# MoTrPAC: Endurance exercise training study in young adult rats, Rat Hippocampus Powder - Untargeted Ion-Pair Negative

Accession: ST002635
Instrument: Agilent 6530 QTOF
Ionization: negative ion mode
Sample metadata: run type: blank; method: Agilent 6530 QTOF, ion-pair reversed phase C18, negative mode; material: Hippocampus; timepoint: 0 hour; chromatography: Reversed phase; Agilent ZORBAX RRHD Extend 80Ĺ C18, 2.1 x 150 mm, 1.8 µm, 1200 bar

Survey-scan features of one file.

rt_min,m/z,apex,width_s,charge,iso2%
1.70,776.915,1.2e3,7,-,-
1.70,940.912,9.4e2,8,-,-
1.70,540.972,8.6e2,9,-,-
1.70,772.914,8.6e2,7,-,-
1.70,896.930,7.6e2,8,-,-
1.70,506.002,7.5e2,9,-,-
1.70,752.873,7.0e2,17,-,-
1.70,786.969,6.6e2,9,-,-
1.72,698.947,1.6e3,20,-,-
1.72,854.917,1.0e3,14,-,-
1.72,143.992,1.0e3,11,-,-
1.72,564.983,9.6e2,6,-,-
1.72,818.923,9.0e2,10,-,-
1.72,572.834,8.4e2,9,-,-
1.72,758.936,8.3e2,10,-,-
1.73,708.883,1.5e3,11,-,-
1.73,696.919,1.1e3,11,-,-
1.73,792.894,1.1e3,8,-,-
1.73,572.936,9.8e2,10,-,-
1.73,642.957,8.4e2,5,-,-
1.73,832.926,7.3e2,6,-,-
1.73,916.899,7.2e2,15,-,-
1.75,518.951,1.2e3,41,-,-
1.75,604.973,1.2e3,30,-,-
1.75,834.897,1.1e3,30,-,-
1.75,612.899,1.0e3,6,-,-
1.75,660.936,1.0e3,19,-,-
1.75,796.879,9.4e2,12,-,-
1.75,681.958,7.4e2,10,-,-
1.75,1039.929,7.2e2,7,-,-
1.75,491.043,6.7e2,22,-,-
1.75,394.960,6.6e2,13,-,-
1.77,387.028,1.0e3,32,-,-
1.77,704.971,1.0e3,21,-,-
1.77,468.886,9.5e2,24,-,-
1.78,596.952,1.2e3,12,-,-
1.78,751.007,8.1e2,24,-,-
1.78,551.034,8.1e2,15,-,-
1.78,726.983,8.1e2,7,-,-
1.78,878.886,6.8e2,14,-,-
1.80,587.003,2.0e3,39,-,-
1.80,682.958,1.2e3,31,-,-
1.80,630.878,1.0e3,13,-,-
1.80,528.901,9.3e2,33,-,-
1.80,730.852,9.0e2,7,-,-
1.80,552.946,8.4e2,11,-,-
1.80,638.877,8.1e2,6,-,-
1.80,660.882,7.9e2,8,-,-
1.82,634.883,1.7e3,22,-,-
1.82,464.015,1.5e3,10,-,-
1.82,636.885,1.4e3,15,-,-
1.82,450.916,1.1e3,35,-,-
1.82,481.988,1.0e3,12,-,-
1.82,760.955,9.7e2,36,-,-
1.82,620.929,9.3e2,12,-,-
1.82,236.972,9.1e2,28,-,-
1.82,540.926,8.6e2,31,-,-
1.82,511.018,7.1e2,17,-,-
1.83,392.966,1.6e3,22,-,-
1.83,628.876,1.4e3,33,-,-
1.83,416.979,1.3e3,39,-,-
1.83,712.884,1.0e3,23,-,-
1.85,699.921,8.1e2,11,-,-
1.85,892.907,8.0e2,33,-,-
1.85,728.852,7.7e2,12,-,-
1.85,580.928,7.1e2,14,-,-
1.87,398.982,1.8e3,39,-,-
1.87,714.886,1.4e3,10,-,-
1.87,718.882,1.2e3,18,-,-
1.87,872.884,9.6e2,17,-,-
1.87,1022.914,8.3e2,11,-,-
1.87,581.990,8.1e2,18,-,-
1.87,804.951,6.5e2,8,-,-
1.88,552.886,1.6e3,32,-,-
1.88,492.952,1.5e3,23,-,-
1.88,764.959,1.0e3,26,-,-
1.88,522.973,1.0e3,6,-,-
1.88,797.891,9.9e2,8,-,-
1.88,657.958,7.9e2,21,-,-
1.88,914.923,7.7e2,4,-,-
1.88,960.962,7.6e2,17,-,-
1.90,840.941,9.8e2,35,-,-
1.90,568.927,7.7e2,9,-,-
1.92,716.948,1.7e3,7,-,-
1.92,534.917,1.7e3,23,-,-
1.92,690.910,1.4e3,21,1,-
1.92,514.955,1.4e3,19,-,-
1.92,599.959,1.3e3,17,-,-
1.92,896.936,1.2e3,19,-,-
1.92,774.916,1.2e3,45,1,88
1.92,856.933,1.2e3,9,-,-
1.92,456.932,1.2e3,21,-,-
1.92,898.912,1.1e3,21,-,-
1.92,577.939,8.7e2,7,-,-
1.92,636.976,8.5e2,6,-,-
1.92,872.873,8.5e2,8,-,-
1.92,556.884,7.8e2,9,-,-
1.92,590.938,6.8e2,12,-,-
1.92,563.992,6.6e2,23,-,-
1.92,663.986,6.6e2,7,-,-
1.93,550.888,1.6e3,49,-,-
1.93,636.877,1.5e3,14,-,-
1.93,622.971,1.4e3,11,-,-
1.93,600.955,1.4e3,42,-,-
1.93,814.850,8.2e2,12,-,-
1.93,998.908,7.1e2,6,-,-
1.93,800.952,6.8e2,8,-,-
1.95,674.942,1.9e3,34,1,-
1.95,680.960,1.8e3,32,-,-
1.95,696.985,1.5e3,72,-,-
1.95,669.008,1.4e3,39,-,-
1.95,758.946,1.1e3,11,-,-
1.95,578.941,9.6e2,17,-,-
1.95,1079.942,9.2e2,25,-,-
1.95,880.954,8.9e2,39,1,-
1.95,316.978,7.6e2,21,-,-
1.95,900.908,6.7e2,8,-,-
1.97,704.978,1.1e3,11,-,-
1.97,700.930,1.1e3,7,-,-
1.97,560.964,1.0e3,9,-,-
1.97,860.990,9.9e2,18,-,-
1.97,469.031,9.8e2,38,-,-
1.97,726.985,9.8e2,6,-,-
1.97,530.909,8.4e2,10,-,-
1.97,374.928,7.4e2,5,-,-
1.97,808.841,7.0e2,16,-,-
1.98,762.961,1.7e3,36,-,-
1.98,608.907,1.3e3,34,-,-
1.98,512.931,1.2e3,17,-,-
1.98,718.971,9.5e2,11,-,-
1.98,878.889,8.7e2,11,-,-
1.98,458.926,8.5e2,11,-,-
1.98,454.897,8.1e2,7,-,-
1.98,912.829,7.9e2,7,-,-
1.98,806.854,7.2e2,10,-,-
2.00,482.982,1.9e3,46,-,-
2.00,734.924,1.9e3,40,-,-
2.00,434.950,1.4e3,22,-,-
2.00,678.951,1.3e3,21,-,-
2.00,736.918,1.1e3,24,-,-
2.00,622.982,1.1e3,16,-,-
2.00,826.993,9.0e2,24,-,-
2.00,638.883,8.7e2,8,-,-
2.00,812.849,8.7e2,12,-,-
2.02,596.955,1.8e3,6,-,-
2.02,614.984,1.7e3,37,-,-
2.02,618.918,1.6e3,32,1,-
2.02,692.910,1.5e3,44,-,-
2.02,710.881,1.5e3,40,-,-
2.02,632.887,1.5e3,33,-,-
2.02,236.972,1.4e3,10,-,-
2.02,790.877,1.4e3,17,-,-
2.02,117.929,1.4e3,21,-,-
2.02,802.973,1.3e3,25,-,-
2.02,639.977,1.3e3,25,-,-
2.02,612.904,1.3e3,21,-,-
2.02,752.900,9.4e2,12,-,-
2.02,602.970,7.9e2,9,-,-
2.02,624.998,6.9e2,8,-,-
2.03,644.986,1.6e3,18,1,50
2.03,634.946,1.4e3,32,-,-
2.03,785.007,1.3e3,30,-,-
2.03,744.991,1.2e3,51,-,-
2.03,838.948,1.2e3,41,-,-
2.03,796.888,1.2e3,16,-,-
2.03,820.960,1.1e3,22,-,-
2.03,694.910,1.1e3,35,-,-
2.03,550.953,1.0e3,24,-,-
2.03,704.965,1.0e3,9,-,-
2.03,874.897,1.0e3,11,-,-
2.03,920.951,8.4e2,16,-,-
2.03,724.970,7.6e2,10,-,-
2.03,862.951,7.6e2,15,-,-
2.05,658.943,1.9e3,44,-,-
2.05,796.962,1.8e3,40,-,-
2.05,878.963,1.4e3,36,-,-
2.05,690.916,1.3e3,22,-,-
2.05,676.940,1.2e3,16,-,-
2.05,538.932,1.2e3,15,-,-
2.05,780.940,1.2e3,42,-,-
2.05,708.882,1.1e3,19,-,-
2.05,758.939,1.1e3,4,-,-
2.05,726.842,1.1e3,14,-,-
2.05,132.924,1.0e3,24,-,-
2.05,572.835,9.7e2,7,-,-
2.05,844.964,8.6e2,21,-,-
2.05,894.930,7.8e2,7,-,-
2.05,730.929,7.7e2,13,-,-
2.07,696.923,1.7e3,24,-,-
2.07,510.935,1.5e3,34,-,-
2.07,634.888,1.5e3,42,-,-
2.07,798.951,1.3e3,10,-,-
2.07,536.903,1.3e3,15,-,-
2.07,626.875,1.3e3,28,-,-
2.07,564.987,1.2e3,22,-,-
2.07,522.966,1.2e3,14,-,-
2.07,890.840,9.5e2,13,-,-
2.07,818.928,8.4e2,16,-,-
2.07,750.908,8.4e2,5,-,-
2.07,517.950,7.2e2,6,-,-
2.08,738.955,1.7e3,34,-,-
2.08,698.935,1.6e3,18,-,-
2.08,622.005,1.3e3,32,-,-
2.08,217.854,1.3e3,11,-,-
2.08,652.925,1.1e3,33,-,-
2.08,856.922,1.1e3,36,-,-
2.08,578.938,1.1e3,21,-,-
2.08,652.842,8.8e2,15,-,-
2.08,672.941,8.5e2,12,-,-
2.08,654.858,8.0e2,7,-,-
2.10,628.869,1.4e3,20,-,-
2.10,492.955,1.3e3,5,-,-
2.10,740.943,1.3e3,66,-,-
2.10,610.905,1.3e3,50,-,-
2.10,735.928,9.3e2,12,-,-
2.10,650.846,7.6e2,14,-,-
2.10,824.932,7.5e2,14,-,-
2.10,793.886,6.8e2,8,-,-
2.10,706.901,6.7e2,8,-,-
2.12,476.964,2.0e3,7,-,-
2.12,802.983,1.5e3,6,-,-
2.12,723.959,7.0e2,7,-,-
2.12,803.975,6.6e2,6,-,-
2.12,667.004,6.5e2,7,-,-
2.13,451.080,1.0e3,9,-,-
2.13,456.932,7.3e2,10,-,-
2.15,234.976,1.8e3,61,-,-
2.15,596.947,1.3e3,11,-,-
2.15,533.080,1.2e3,11,-,-
2.15,429.090,1.1e3,7,-,-
2.15,506.182,1.0e3,6,-,-
2.15,884.981,9.4e2,28,-,-
2.15,347.085,8.5e2,5,-,-
2.15,512.039,8.5e2,8,-,-
2.15,564.990,8.4e2,7,-,-
2.17,99.926,1.8e3,25,-,-
2.17,798.073,1.6e3,5,-,-
2.17,560.074,1.3e3,20,-,-
2.17,715.960,1.1e3,21,-,-
2.18,218.110,1.4e3,4,-,-
2.18,778.988,1.4e3,41,-,-
2.18,540.001,1.3e3,35,-,-
2.18,500.091,1.2e3,22,-,-
2.18,726.997,1.1e3,11,-,-
2.18,794.046,1.1e3,23,-,-
2.18,590.025,9.8e2,6,-,-
2.18,678.048,8.5e2,7,-,-
2.18,717.969,7.5e2,12,-,-
2.18,664.099,7.0e2,9,-,-
2.20,693.185,1.3e3,4,-,-
2.20,695.996,1.1e3,7,-,-
2.20,804.975,1.1e3,18,-,-
2.20,792.889,9.5e2,9,-,-
2.20,791.027,7.8e2,13,-,-
2.20,559.970,7.5e2,24,-,-
2.20,972.926,7.5e2,15,-,-
2.22,704.109,1.7e3,12,-,-
2.22,740.080,1.3e3,23,-,-
2.22,464.016,1.2e3,25,-,-
2.22,709.022,1.2e3,30,-,-
2.22,540.996,1.0e3,11,-,-
2.22,642.962,9.9e2,7,-,-
2.22,722.083,9.3e2,17,-,-
2.22,733.933,8.7e2,16,-,-
2.22,978.942,7.4e2,9,-,-
2.22,916.047,7.2e2,11,-,-
2.23,576.940,2.0e3,73,-,-
2.23,633.060,1.1e3,17,-,-
2.23,769.999,1.1e3,14,-,-
2.23,787.974,9.5e2,9,-,-
2.23,457.997,8.3e2,8,-,-
2.23,780.100,8.3e2,10,-,-
2.23,790.948,8.0e2,8,-,-
2.23,718.960,8.0e2,9,-,-
2.23,950.045,7.9e2,10,-,-
2.23,752.902,7.0e2,5,-,-
2.25,772.912,1.4e3,30,-,-
2.25,890.915,9.0e2,26,-,-
2.25,636.974,8.7e2,7,-,-
2.25,652.843,8.3e2,8,-,-
2.27,718.887,1.1e3,6,-,-
2.27,532.979,1.1e3,22,-,-
2.27,636.874,1.1e3,5,-,-
2.27,634.954,1.1e3,24,-,-
2.27,554.970,9.9e2,23,-,-
2.27,630.879,9.8e2,18,-,-
2.27,730.935,9.0e2,17,-,-
2.27,710.870,8.9e2,5,-,-
2.27,675.947,8.5e2,5,-,-
2.27,552.945,7.8e2,7,-,-
2.28,554.872,1.1e3,19,-,-
2.28,654.943,1.0e3,10,-,-
2.28,896.923,9.7e2,7,-,-
2.28,956.051,7.0e2,7,-,-
2.30,652.931,1.2e3,14,-,-
2.30,572.942,1.0e3,6,-,-
2.30,613.984,8.6e2,10,-,-
2.30,593.952,8.0e2,7,-,-
2.30,960.969,7.1e2,9,-,-
2.30,651.922,6.9e2,6,-,-
2.32,576.076,1.2e3,23,-,-
2.32,812.017,1.0e3,20,-,-
2.32,1051.939,9.9e2,24,-,-
2.32,867.974,8.6e2,15,-,-
2.32,551.949,8.3e2,13,-,-
2.32,771.998,8.3e2,11,-,-
2.33,792.052,1.5e3,18,-,-
2.33,658.079,1.4e3,24,-,-
2.33,494.071,1.4e3,22,-,-
2.33,718.065,1.3e3,18,-,-
2.33,692.011,1.2e3,23,-,-
2.33,531.982,1.0e3,8,-,-
2.33,810.029,1.0e3,10,-,-
2.33,715.960,9.8e2,32,-,-
2.33,556.074,9.3e2,7,-,-
2.33,791.946,8.0e2,14,-,-
2.33,857.192,7.9e2,5,-,-
2.35,636.062,1.9e3,13,-,-
2.35,143.992,1.8e3,19,-,-
2.35,594.045,1.8e3,22,-,-
2.35,670.031,1.7e3,20,-,-
2.35,793.161,1.6e3,8,-,-
2.35,635.064,1.6e3,13,-,-
2.35,693.185,1.6e3,6,-,-
2.35,711.155,1.6e3,9,-,-
2.35,798.068,1.4e3,15,-,-
2.35,530.287,1.3e3,4,-,-
2.35,717.172,1.3e3,6,-,-
2.35,734.049,1.2e3,20,-,-
2.35,382.117,1.2e3,19,-,-
2.35,637.976,1.1e3,9,-,-
2.35,692.077,1.1e3,10,-,-
2.35,653.170,1.0e3,7,-,-
2.35,538.002,1.0e3,12,-,-
2.35,875.160,9.9e2,5,-,-
2.35,615.087,9.9e2,9,-,-
2.35,529.180,9.7e2,5,-,-
2.35,612.290,9.5e2,4,-,-
2.35,637.169,9.2e2,6,-,-
2.35,611.078,8.3e2,9,-,-
2.35,717.064,8.1e2,14,-,-
2.35,771.001,7.7e2,10,-,-
2.35,472.054,7.4e2,6,-,-
2.37,710.047,2.0e3,18,-,-
2.37,588.027,1.7e3,21,-,-
2.37,611.181,1.6e3,8,-,-
2.37,511.108,1.5e3,6,-,-
2.37,635.171,1.5e3,15,-,-
2.37,464.121,1.4e3,19,-,-
2.37,590.030,1.3e3,9,-,-
2.37,628.042,1.3e3,7,-,-
2.37,455.998,1.1e3,21,-,-
2.37,550.954,1.1e3,18,-,-
2.37,632.060,1.1e3,8,-,-
2.37,394.072,1.0e3,16,-,-
2.37,672.033,1.0e3,7,-,-
2.37,731.929,9.7e2,10,-,-
2.37,551.059,9.4e2,6,-,-
2.37,795.150,9.1e2,4,-,-
2.37,736.041,8.9e2,15,-,-
2.37,457.100,8.8e2,8,-,-
2.37,787.963,8.7e2,11,-,-
2.37,713.156,7.6e2,8,-,-
2.38,553.169,1.7e3,11,-,-
2.38,294.097,1.7e3,13,-,-
2.38,470.058,1.7e3,16,-,-
2.38,640.080,1.6e3,20,-,-
2.38,631.958,1.6e3,28,-,-
2.38,880.068,1.4e3,10,-,-
2.38,554.058,1.4e3,23,-,-
2.38,775.189,1.3e3,6,-,-
2.38,874.054,1.3e3,22,-,-
2.38,371.191,1.3e3,8,-,-
2.38,218.110,1.2e3,7,-,-
2.38,471.166,1.1e3,9,-,-
2.38,547.150,1.1e3,5,-,-
2.38,892.023,1.0e3,18,-,-
2.38,715.065,9.9e2,11,-,-
2.38,747.124,9.0e2,7,-,-
2.38,674.044,8.8e2,6,-,-
2.38,541.212,8.4e2,8,-,-
2.38,874.881,7.9e2,18,-,-
2.38,609.003,7.5e2,9,-,-
2.38,852.916,7.4e2,8,-,-
2.38,797.965,7.2e2,31,-,-
2.40,159.940,1.4e3,27,-,-
2.40,652.046,1.3e3,16,-,-
2.40,676.049,1.3e3,19,-,-
2.40,694.009,1.2e3,14,-,-
2.40,582.094,1.1e3,13,-,-
2.40,728.019,1.0e3,13,-,-
2.40,633.957,1.0e3,19,-,-
2.40,690.002,1.0e3,19,-,-
2.40,770.012,9.9e2,8,-,-
2.40,767.996,9.7e2,4,-,-
2.40,780.098,9.2e2,9,-,-
2.40,730.015,9.0e2,6,-,-
2.40,473.969,8.8e2,23,-,-
2.40,712.960,8.8e2,15,-,-
2.40,733.932,8.6e2,19,-,-
